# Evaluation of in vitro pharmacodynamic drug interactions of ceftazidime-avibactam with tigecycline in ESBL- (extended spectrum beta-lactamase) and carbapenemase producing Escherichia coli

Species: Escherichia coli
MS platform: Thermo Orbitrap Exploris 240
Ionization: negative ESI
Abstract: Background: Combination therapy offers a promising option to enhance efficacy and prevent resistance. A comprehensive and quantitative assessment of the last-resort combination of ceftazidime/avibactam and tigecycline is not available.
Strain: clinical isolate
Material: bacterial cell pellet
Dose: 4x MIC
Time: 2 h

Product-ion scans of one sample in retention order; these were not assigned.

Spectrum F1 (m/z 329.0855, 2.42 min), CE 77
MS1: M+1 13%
59.2759;820
68.4838;999
81.0646;788
96.2716;992
150.5820;966
203.0671;850

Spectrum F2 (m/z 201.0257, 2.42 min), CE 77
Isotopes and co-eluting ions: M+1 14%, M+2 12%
59.0139;999
59.4738;85
63.2486;80
95.3965;96
102.4683;80
178.0319;87

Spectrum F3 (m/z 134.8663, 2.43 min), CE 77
65.0147;75
66.0098;26
92.0256;295
99.9260;53
134.8656;999

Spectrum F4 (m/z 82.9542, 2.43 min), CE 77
41.0145;105
42.0648;23
66.9593;98
82.9543;999

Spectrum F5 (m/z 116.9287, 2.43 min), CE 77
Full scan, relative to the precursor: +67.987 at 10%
71.0502;47
99.9257;297
116.9288;999

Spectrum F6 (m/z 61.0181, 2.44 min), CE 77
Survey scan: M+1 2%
61.0182;999

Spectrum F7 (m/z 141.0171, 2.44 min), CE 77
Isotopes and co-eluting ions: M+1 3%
59.0139;999

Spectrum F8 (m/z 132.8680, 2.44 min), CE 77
132.8681;999
132.8966;12

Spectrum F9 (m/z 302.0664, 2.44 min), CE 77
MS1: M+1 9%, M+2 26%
53.4078;887
108.8084;970
198.5181;924
206.4143;999

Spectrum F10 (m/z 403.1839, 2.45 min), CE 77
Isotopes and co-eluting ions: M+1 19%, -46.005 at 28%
61.9886;999
83.0546;257
228.1791;252
390.6614;385
399.7869;251

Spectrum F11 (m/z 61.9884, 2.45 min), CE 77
45.9935;73
61.9885;999

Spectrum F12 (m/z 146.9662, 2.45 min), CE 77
45.9935;24
61.9885;999
